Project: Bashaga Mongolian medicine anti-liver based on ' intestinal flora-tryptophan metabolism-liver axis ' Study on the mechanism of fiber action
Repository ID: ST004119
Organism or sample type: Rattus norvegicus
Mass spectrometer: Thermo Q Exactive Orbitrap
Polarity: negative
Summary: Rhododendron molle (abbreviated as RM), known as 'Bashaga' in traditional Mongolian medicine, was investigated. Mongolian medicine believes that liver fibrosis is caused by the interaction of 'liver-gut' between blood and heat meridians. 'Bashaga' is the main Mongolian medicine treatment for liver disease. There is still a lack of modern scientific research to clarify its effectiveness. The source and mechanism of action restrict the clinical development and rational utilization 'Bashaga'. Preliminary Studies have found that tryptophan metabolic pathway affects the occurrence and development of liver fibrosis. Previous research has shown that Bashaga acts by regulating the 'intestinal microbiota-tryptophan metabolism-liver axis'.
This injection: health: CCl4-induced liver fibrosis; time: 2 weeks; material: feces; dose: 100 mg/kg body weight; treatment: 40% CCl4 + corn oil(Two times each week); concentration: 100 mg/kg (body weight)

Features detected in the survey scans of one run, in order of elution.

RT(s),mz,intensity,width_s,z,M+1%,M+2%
89,258.8187,1.3e5,6,-,-,-
89,189.8572,1.3e5,17,-,-,-
89,214.0479,1.2e5,11,-,-,-
89,168.0323,1.1e5,11,-,-,-
89,214.0200,1.1e5,8,-,-,-
89,321.0871,1.1e5,11,-,-,-
89,241.7930,1.1e5,11,-,-,-
89,227.1144,1.0e5,11,-,-,-
89,325.1072,1.0e5,11,-,-,-
89,156.8646,9.9e4,8,-,-,-
89,307.1509,9.6e4,15,-,-,-
89,229.8737,9.6e4,11,-,-,-
89,299.9964,9.4e4,8,-,-,-
89,285.9633,9.2e4,8,-,-,-
89,261.9783,8.3e4,13,-,-,-
89,318.0150,7.9e4,8,-,-,-
89,342.1304,7.3e4,13,-,-,-
89,272.0451,7.1e4,13,-,-,-
89,202.0826,6.7e4,15,-,-,-
89,260.9575,6.6e4,11,-,-,-
89,292.9390,5.6e4,19,-,-,-
89,222.0978,5.5e4,26,-,-,-
89,267.1096,5.4e4,9,-,-,-
89,259.1297,4.9e4,11,-,-,-
89,217.9752,4.7e4,13,-,-,-
89,274.1409,4.2e4,17,-,-,-
89,339.1226,3.9e4,9,-,-,-
89,200.0669,3.5e4,11,-,-,-
89,258.0729,3.4e4,9,-,-,-
89,259.0219,3.4e4,13,-,-,-
89,325.9638,3.3e4,11,-,-,-
89,181.9168,3.1e4,9,-,-,-
91,278.9811,5.6e5,8,-,-,-
91,245.9706,5.2e5,11,-,-,-
91,303.9208,4.2e5,15,-,-,-
91,256.0494,3.8e5,11,-,-,-
91,193.0345,3.3e5,11,-,-,-
91,346.0103,3.3e5,6,-,-,-
91,305.9177,2.9e5,15,-,-,-
91,183.9697,2.9e5,8,-,-,-
91,381.1083,2.5e5,13,-,-,-
91,306.9988,2.2e5,13,-,-,-
91,237.9385,2.1e5,8,-,-,-
91,196.0277,2.0e5,13,-,-,-
91,240.0179,2.0e5,13,-,-,-
91,132.8990,1.9e5,11,-,-,-
91,102.0547,1.9e5,8,-,-,-
91,267.9441,1.9e5,13,-,-,-
91,225.0610,1.8e5,11,-,-,-
91,236.0341,1.6e5,11,-,-,-
91,469.0513,1.6e5,13,-,-,-
91,204.0870,1.5e5,28,-,-,-
91,334.1254,1.4e5,13,-,-,-
91,245.0333,1.4e5,9,-,-,-
91,167.9961,1.2e5,11,-,-,-
91,324.9998,1.2e5,11,-,-,-
91,315.9799,1.2e5,13,-,-,-
91,143.0338,1.2e5,17,-,-,-
91,242.0513,1.1e5,13,-,-,-
91,246.9882,1.1e5,11,-,-,-
91,379.0206,1.1e5,9,-,-,-
91,232.0464,1.0e5,6,-,-,-
91,127.8690,1.0e5,8,-,-,-
91,201.9802,9.9e4,13,-,-,-
91,255.0290,9.7e4,11,-,-,-
91,123.9007,8.8e4,11,-,-,-
91,272.9743,8.7e4,13,-,-,-
91,400.1467,8.7e4,17,-,-,-
91,234.9336,8.5e4,11,-,-,-
91,129.0374,7.9e4,8,-,-,-
91,286.0600,7.6e4,11,-,-,-
91,151.8730,7.2e4,8,-,-,-
91,323.9781,7.1e4,13,-,-,-
91,321.1300,6.9e4,13,-,-,-
91,264.9608,6.9e4,13,-,-,-
91,261.0726,6.8e4,11,-,-,-
91,157.4854,6.6e4,13,-,-,-
91,362.1567,6.1e4,11,-,-,-
91,234.0073,5.6e4,26,-,-,-
91,200.9723,5.5e4,11,-,-,-
91,313.9496,5.4e4,6,-,-,-
91,247.9704,5.0e4,11,-,-,-
91,171.0054,4.8e4,11,-,-,-
91,312.1199,4.7e4,11,-,-,-
91,276.9873,4.7e4,11,-,-,-
91,232.0934,4.7e4,17,-,-,-
91,205.0822,4.4e4,8,-,-,-
91,176.0343,3.9e4,82,-,-,-
91,264.0182,3.8e4,17,-,-,-
91,250.0137,3.8e4,15,-,-,-
91,262.9727,3.5e4,11,-,-,-
91,119.9062,3.4e4,15,-,-,-
91,464.1877,3.3e4,17,-,-,-
94,185.9857,6.3e5,9,-,-,-
94,182.9959,5.4e5,11,-,-,-
94,270.9587,4.9e5,13,-,-,-
94,185.0116,4.7e5,9,-,-,-
94,210.0070,3.2e5,11,-,-,-
94,168.9802,2.8e5,11,-,-,-
94,114.9328,2.8e5,60,-,-,-
94,150.9695,2.7e5,13,-,-,-
94,231.0174,2.3e5,6,-,-,-
94,113.0231,2.3e5,17,-,-,-
94,245.0428,2.2e5,11,-,-,-
94,288.9525,2.1e5,13,-,-,-
94,182.0119,2.0e5,11,-,-,-
94,259.0127,1.9e5,11,-,-,-
94,195.0073,1.9e5,9,-,-,-
94,188.0014,1.6e5,6,-,-,-
94,375.0604,1.6e5,6,-,-,-
94,446.1778,1.5e5,9,-,-,-
94,324.0933,1.5e5,9,-,-,-
94,272.0081,1.5e5,11,-,-,-
94,162.0761,1.5e5,13,-,-,-
94,262.9607,1.4e5,15,-,-,-
94,274.0132,1.3e5,11,-,-,-
94,273.1455,1.3e5,11,-,-,-
94,211.0009,1.2e5,13,-,-,-
94,212.0126,1.2e5,11,-,-,-
94,347.0184,1.0e5,11,-,-,-
94,229.9978,9.9e4,13,-,-,-
94,223.0024,9.3e4,11,-,-,-
94,297.9694,9.2e4,17,-,-,-
94,296.9244,9.1e4,11,-,-,-
94,240.0543,8.2e4,15,-,-,-
94,210.0435,7.7e4,9,-,-,-
94,276.0292,7.3e4,13,-,-,-
94,201.0067,7.3e4,11,-,-,-
94,270.0650,7.1e4,9,-,-,-
94,485.1536,7.0e4,11,-,-,-
94,164.0376,7.0e4,9,-,-,-
94,259.0657,6.9e4,9,-,-,-
94,270.0287,6.7e4,11,-,-,-
94,321.9625,6.6e4,11,-,-,-
94,199.0718,6.5e4,21,-,-,-
94,151.0172,6.1e4,11,-,-,-
94,272.0622,5.9e4,9,-,-,-
94,258.9782,5.8e4,15,-,-,-
94,157.0607,5.6e4,13,-,-,-
94,316.0704,5.6e4,11,-,-,-
94,280.1037,5.4e4,15,-,-,-
94,122.0235,5.2e4,26,-,-,-
94,259.0060,4.9e4,11,-,-,-
94,242.0336,4.9e4,13,-,-,-
94,235.0026,4.4e4,19,-,-,-
94,275.1247,4.4e4,24,-,-,-
94,222.0184,4.2e4,13,-,-,-
94,181.0709,4.1e4,13,-,-,-
94,116.9229,4.0e4,43,-,-,-
94,187.0716,3.9e4,17,-,-,-
94,175.0715,3.9e4,15,-,-,-
94,229.0382,3.1e4,17,-,-,-
96,256.0591,5.6e5,13,-,-,-
96,199.0274,3.6e5,11,-,-,-
96,195.0502,2.1e5,15,-,-,-
96,253.0133,1.9e5,17,-,-,-
96,258.0562,1.8e5,11,-,-,-
96,178.0711,1.8e5,11,-,-,-
96,248.9705,1.6e5,11,-,-,-
96,210.9911,1.3e5,11,-,-,-
96,171.9455,1.2e5,15,-,-,-
96,286.9534,1.1e5,11,-,-,-
96,180.0326,1.1e5,13,-,-,-
96,267.0291,1.0e5,15,-,-,-
96,277.9729,1.0e5,15,-,-,-
96,221.0232,7.7e4,21,-,-,-
96,175.0238,6.9e4,17,-,-,-
96,122.9745,6.6e4,11,-,-,-
96,209.0229,6.3e4,11,-,-,-
96,257.0334,6.0e4,13,-,-,-
96,426.1254,5.5e4,13,-,-,-
96,152.9947,4.9e4,11,-,-,-
96,152.0012,4.7e4,15,-,-,-
96,229.0019,3.9e4,9,-,-,-
96,305.0989,3.5e4,17,-,-,-
98,275.9072,5.3e5,9,-,-,-
98,149.0444,3.9e5,15,-,-,-
98,247.9622,2.8e5,13,-,-,-
98,237.0183,2.3e5,17,-,-,-
98,131.0338,1.8e5,19,-,-,-
98,237.9332,1.7e5,11,-,-,-
98,126.9038,1.6e5,9,-,-,-
98,309.8870,1.5e5,9,-,-,-
98,311.8839,1.4e5,11,-,-,-
98,201.9198,1.1e5,15,-,-,-
98,291.9523,1.1e5,11,-,-,-
98,356.1464,9.7e4,9,-,-,-
98,285.0284,9.4e4,13,-,-,-
98,277.9043,9.2e4,9,-,-,-
98,293.9679,8.2e4,9,-,-,-
98,212.0228,8.2e4,19,-,-,-
98,233.0775,7.9e4,15,-,-,-
98,231.9675,7.3e4,13,-,-,-
98,349.0098,7.2e4,9,-,-,-
98,179.9963,6.7e4,11,-,-,-
98,264.9526,6.7e4,11,-,-,-
98,225.0181,6.5e4,11,-,-,-
98,447.0810,6.5e4,9,-,-,-
98,206.9963,5.7e4,26,-,-,-
98,268.0859,5.7e4,9,-,-,-
98,237.0612,5.2e4,17,-,-,-
98,246.1093,4.6e4,11,-,-,-
98,195.9913,3.8e4,9,-,-,-
98,307.9149,3.8e4,11,-,-,-
100,139.0059,5.9e5,11,-,-,-
100,222.8293,4.8e5,11,-,-,-
100,224.8264,4.4e5,11,-,-,-
100,188.9967,4.3e5,9,-,-,-
100,377.0854,3.3e5,17,-,-,-
100,179.0010,3.1e5,9,-,-,-
100,380.9240,1.6e5,11,-,-,-
100,176.8359,1.6e5,9,-,-,-
100,226.8235,1.5e5,11,-,-,-
100,382.9211,1.5e5,9,-,-,-
100,255.0178,1.1e5,15,-,-,-
100,379.0820,9.7e4,11,-,-,-
100,250.9977,9.7e4,15,-,-,-
100,459.0446,9.5e4,9,-,-,-
100,407.0960,7.4e4,11,-,-,-
100,439.0765,7.1e4,13,-,-,-
100,336.1676,6.6e4,9,-,-,-
100,222.0436,6.5e4,15,-,-,-
100,207.0075,6.4e4,17,-,-,-
100,178.9762,5.8e4,13,-,-,-
100,250.0930,5.1e4,26,-,-,-
100,299.9851,4.7e4,22,-,-,-
100,457.1202,4.2e4,13,-,-,-
100,116.9310,4.2e4,79,-,-,-
100,424.1099,4.1e4,11,-,-,-
100,353.0657,3.4e4,11,-,-,-
102,209.0119,5.3e5,13,-,-,-
102,341.1088,4.4e5,13,1,14,-
102,161.0445,4.3e5,13,-,-,-
102,387.1145,3.9e5,11,1,13,-
102,119.0337,3.5e5,19,-,-,-
102,101.0230,2.8e5,19,-,-,-
102,300.0394,1.7e5,13,-,-,-
102,344.9472,1.7e5,13,-,-,-
102,173.0559,1.1e5,13,-,-,-
102,346.9443,1.0e5,9,-,-,-
102,205.0282,1.0e5,13,-,-,-
102,259.9862,9.5e4,9,-,-,-
102,484.0157,9.0e4,11,-,-,-
102,362.9897,8.1e4,11,-,-,-
102,192.0870,7.3e4,19,-,-,-
102,441.0337,7.3e4,11,-,-,-
102,320.0079,7.1e4,15,-,-,-
102,222.0073,7.0e4,15,-,-,-
102,202.0713,6.2e4,24,-,-,-
102,219.0980,6.1e4,13,-,-,-
102,372.1409,5.8e4,13,-,-,-
102,373.0544,5.2e4,9,-,-,-
102,268.0133,3.8e4,11,-,-,-
102,206.0122,3.3e4,13,-,-,-
104,241.0021,5.2e5,11,-,-,-
104,266.0882,3.1e5,15,-,-,-
104,220.0821,3.0e5,13,-,-,-
104,169.0167,2.8e5,15,-,-,-
104,152.9853,1.7e5,9,-,-,-
104,224.0229,1.5e5,24,-,-,-
104,222.9913,1.5e5,21,-,-,-
104,221.0662,1.5e5,15,-,-,-
104,177.0396,1.5e5,11,-,-,-
104,284.0445,1.1e5,19,-,-,-
104,315.0767,1.1e5,6,-,-,-
104,291.0770,1.0e5,6,-,-,-
104,254.0339,9.6e4,15,-,-,-
104,160.0605,9.5e4,17,-,-,-
104,281.0877,8.2e4,17,-,-,-
104,318.9994,8.2e4,13,-,-,-
104,192.9917,7.5e4,13,-,-,-
104,364.1725,6.8e4,11,-,-,-
104,234.0615,6.5e4,15,-,-,-
104,194.0121,6.3e4,17,-,-,-
104,142.0498,5.8e4,13,-,-,-
104,100.0390,5.3e4,13,-,-,-
104,263.0773,5.1e4,15,-,-,-
104,365.0046,5.1e4,13,-,-,-
104,271.0870,4.7e4,9,-,-,-
104,267.0721,4.6e4,9,-,-,-
104,204.0507,4.3e4,19,-,-,-
104,232.0823,4.2e4,17,-,-,-
104,195.0326,4.2e4,15,-,-,-
104,116.9316,4.2e4,60,-,-,-
104,281.0447,3.9e4,13,-,-,-
104,344.0833,3.5e4,11,-,-,-
104,248.0773,3.4e4,28,-,-,-
104,327.0502,3.3e4,11,-,-,-
104,280.0132,3.3e4,30,-,-,-
107,223.1083,5.3e5,13,1,9,-
107,311.0984,4.4e5,11,-,-,-
107,238.1293,4.3e5,9,-,-,-
107,203.0667,3.9e5,13,-,-,-
107,187.1080,3.8e5,9,-,-,-
107,252.0181,3.3e5,19,-,-,-
107,220.0393,3.3e5,9,-,-,-
107,194.9962,2.8e5,9,-,-,-
107,307.0718,2.4e5,11,-,-,-
107,211.0276,2.2e5,13,-,-,-
107,182.0563,2.1e5,9,-,-,-
107,217.0825,1.9e5,11,-,-,-
107,274.1045,1.9e5,13,-,-,-
107,253.1192,1.9e5,11,-,-,-
107,445.1310,1.8e5,11,-,-,-
107,285.0219,1.7e5,9,-,-,-
107,305.1354,1.7e5,11,-,-,-
107,139.0502,1.7e5,9,-,-,-
107,243.0984,1.6e5,9,-,-,-
107,318.1304,1.6e5,13,-,-,-
107,234.0186,1.5e5,11,-,-,-
107,549.1671,1.5e5,11,-,-,-
107,200.0670,1.4e5,9,-,-,-
107,193.0169,1.4e5,9,-,-,-
107,503.1617,1.3e5,11,-,-,-
107,244.0937,1.3e5,13,-,-,-
107,239.0228,1.2e5,9,-,-,-
107,269.0337,1.2e5,11,-,-,-
107,196.0720,1.1e5,9,-,-,-
107,173.0923,1.1e5,11,-,-,-
107,301.1041,1.1e5,15,-,-,-
107,282.0288,1.1e5,19,-,-,-
107,247.0933,1.0e5,9,-,-,-
107,267.0986,1.0e5,11,-,-,-
107,230.0778,1.0e5,11,-,-,-
107,253.0928,1.0e5,9,-,-,-
107,203.0125,9.8e4,17,-,-,-
107,298.0695,9.3e4,9,-,-,-
107,268.0497,9.3e4,15,-,-,-
107,152.0108,9.0e4,9,-,-,-
107,225.0987,8.9e4,11,-,-,-
107,188.0920,8.9e4,11,-,-,-
107,232.0394,8.7e4,9,-,-,-
107,223.0819,8.6e4,11,-,-,-
107,566.1573,8.6e4,13,-,-,-
107,145.0972,8.4e4,9,-,-,-
107,174.0763,8.3e4,11,-,-,-
107,333.1305,8.3e4,9,-,-,-
107,309.0760,7.8e4,9,-,-,-
107,167.0011,7.8e4,9,-,-,-
107,308.1350,7.7e4,9,-,-,-
107,266.0340,7.7e4,13,-,-,-
107,383.0519,7.0e4,9,-,-,-
107,278.0452,6.6e4,9,-,-,-
107,374.0939,6.4e4,19,-,-,-
107,665.2142,6.4e4,13,-,-,-
107,183.0325,6.3e4,9,-,-,-
107,250.0500,6.3e4,11,-,-,-
107,459.1357,6.1e4,6,-,-,-
107,164.0014,6.1e4,11,-,-,-
107,201.0874,5.9e4,9,-,-,-
107,253.0024,5.9e4,13,-,-,-
107,399.1150,5.9e4,11,-,-,-
107,519.1565,5.9e4,11,-,-,-
107,299.1359,5.9e4,9,-,-,-
107,216.0984,5.7e4,22,-,-,-
107,245.0776,5.5e4,15,-,-,-
107,174.0400,5.4e4,9,-,-,-
107,251.0770,5.3e4,17,-,-,-
107,206.1027,5.3e4,22,-,-,-
107,158.0812,5.3e4,15,-,-,-
107,231.0983,5.1e4,9,-,-,-
107,357.1039,5.1e4,17,-,-,-
107,207.0504,4.9e4,13,-,-,-
107,184.0720,4.9e4,9,-,-,-
107,301.9842,4.9e4,9,-,-,-
107,284.9811,4.8e4,13,-,-,-
107,239.1147,4.8e4,11,-,-,-
107,264.0295,4.8e4,9,-,-,-
107,343.9947,4.8e4,13,-,-,-
107,260.0885,4.7e4,17,-,-,-
107,335.1460,4.6e4,11,-,-,-
107,214.0827,4.5e4,9,-,-,-
107,228.0989,4.5e4,9,-,-,-
107,218.0664,4.4e4,24,-,-,-
107,616.1175,4.4e4,17,-,-,-
107,289.1041,4.3e4,11,-,-,-
107,164.9854,4.3e4,24,-,-,-
107,262.0931,4.2e4,13,-,-,-
107,367.0235,4.1e4,9,-,-,-
107,297.1201,4.0e4,19,-,-,-
107,202.0173,4.0e4,9,-,-,-
107,159.9750,3.9e4,22,-,-,-
107,251.0341,3.8e4,13,-,-,-
107,292.1401,3.8e4,11,-,-,-
107,171.0766,3.8e4,9,-,-,-
107,257.1253,3.7e4,11,-,-,-
107,292.1040,3.7e4,22,-,-,-
107,290.0882,3.6e4,17,-,-,-
107,325.0343,3.5e4,17,-,-,-
107,327.0935,3.4e4,19,-,-,-
107,294.0289,3.3e4,19,-,-,-
107,190.0713,3.2e4,15,-,-,-
107,129.0181,3.1e4,34,-,-,-
109,210.0878,4.8e5,9,-,-,-
109,209.0660,8.2e4,19,-,-,-
109,105.0180,6.6e4,23,-,-,-
109,138.0661,6.3e4,17,-,-,-
109,536.1466,5.5e4,13,-,-,-
109,245.1140,5.3e4,9,-,-,-
109,401.1302,4.9e4,13,-,-,-
